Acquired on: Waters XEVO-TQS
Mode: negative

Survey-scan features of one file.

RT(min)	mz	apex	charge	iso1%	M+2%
5.54	292.551	3.3e6	-	-	-
5.54	294.408	3.3e6	-	-	-
5.54	207.708	3.2e6	-	-	-
5.54	123.627	3.2e6	-	-	-
5.54	161.858	3.0e6	-	-	-
5.54	159.489	3.0e6	-	-	-
5.54	280.834	2.9e6	-	-	-
5.54	292.487	2.9e6	-	-	-
5.54	236.972	2.9e6	-	-	-
5.54	281.282	2.8e6	-	-	-
5.54	233.322	2.7e6	-	-	-
5.54	313.553	2.7e6	-	-	-
5.54	294.344	2.5e6	-	-	-
5.54	214.880	2.2e6	-	-	-
5.57	291.079	9.1e6	-	-	-
5.57	205.595	8.9e6	-	-	-
5.57	205.915	8.7e6	-	-	-
5.57	205.659	8.7e6	-	-	-
5.57	291.463	7.9e6	-	-	-
5.57	290.823	6.8e6	-	-	-
5.57	206.107	5.7e6	-	-	-
5.57	206.299	5.3e6	-	-	-
5.57	203.546	4.7e6	-	-	-
5.57	280.770	4.2e6	-	-	-
5.57	207.644	4.1e6	-	-	-
5.57	203.418	4.1e6	-	-	-
5.57	223.717	3.9e6	-	-	-
5.57	292.359	3.8e6	-	-	-
5.57	221.540	3.7e6	-	-	-
5.57	125.805	3.3e6	-	-	-
5.57	281.090	3.2e6	-	-	-
5.57	203.354	3.2e6	-	-	-
5.57	123.947	3.2e6	-	-	-
5.57	189.778	3.1e6	-	-	-
5.57	161.666	3.1e6	-	-	-
5.57	189.970	3.0e6	-	-	-
5.57	281.026	3.0e6	-	-	-
5.57	225.894	2.9e6	-	-	-
5.57	315.987	2.8e6	-	-	-
5.57	187.473	2.8e6	-	-	-
5.57	94.489	2.7e6	-	-	-
5.57	292.423	2.7e6	-	-	-
5.57	189.586	2.6e6	-	-	-
5.57	313.105	2.5e6	-	-	-
5.57	190.034	2.5e6	-	-	-
5.57	125.933	2.4e6	-	-	-
5.57	315.282	2.0e6	-	-	-
5.61	224.101	5.1e6	-	-	-
5.61	204.122	4.9e6	-	-	-
5.61	223.973	4.5e6	-	-	-
5.61	124.075	4.0e6	-	-	-
5.61	280.706	3.7e6	-	-	-
5.61	190.098	3.7e6	-	-	-
5.61	281.218	3.4e6	-	-	-
5.61	123.883	3.2e6	-	-	-
5.61	225.382	3.2e6	-	-	-
5.61	160.129	3.1e6	-	-	-
5.61	60.674	3.0e6	-	-	-
5.61	189.522	2.8e6	-	-	-
5.61	189.714	2.7e6	-	-	-
5.61	189.906	2.7e6	-	-	-
5.61	137.972	2.7e6	-	-	-
5.61	281.346	2.5e6	-	-	-
5.61	225.766	2.5e6	-	-	-
5.61	313.233	2.4e6	-	-	-
5.61	125.997	2.4e6	-	-	-
5.61	159.553	2.4e6	-	-	-
5.61	280.642	2.4e6	-	-	-
5.61	160.001	2.4e6	-	-	-
5.61	314.706	2.3e6	-	-	-
5.64	61.891	1.9e7	-	-	-
5.64	61.827	1.8e7	-	-	-
5.64	136.435	1.3e7	-	-	-
5.64	135.218	1.1e7	-	-	-
5.64	277.056	5.4e6	-	-	-
5.64	223.397	4.8e6	-	-	-
5.64	60.930	4.5e6	-	-	-
5.64	276.800	4.4e6	-	-	-
5.64	206.235	4.3e6	-	-	-
5.64	325.463	4.0e6	-	-	-
5.64	169.479	4.0e6	-	-	-
5.64	221.860	3.9e6	-	-	-
5.64	276.736	3.5e6	-	-	-
5.64	222.052	3.4e6	-	-	-
5.64	224.165	3.4e6	-	-	-
5.64	188.049	3.4e6	-	-	-
5.64	124.139	3.3e6	-	-	-
5.64	160.065	3.2e6	-	-	-
5.64	225.958	3.2e6	-	-	-
5.64	221.924	3.1e6	-	-	-
5.64	137.780	3.1e6	-	-	-
5.64	313.745	3.1e6	-	-	-
5.64	125.869	2.9e6	-	-	-
5.64	138.228	2.7e6	-	-	-
5.64	313.617	2.6e6	-	-	-
5.64	315.602	2.6e6	-	-	-
5.64	138.036	2.5e6	-	-	-
5.64	313.874	2.5e6	-	-	-
5.64	187.793	2.3e6	-	-	-
5.64	187.409	2.2e6	-	-	-
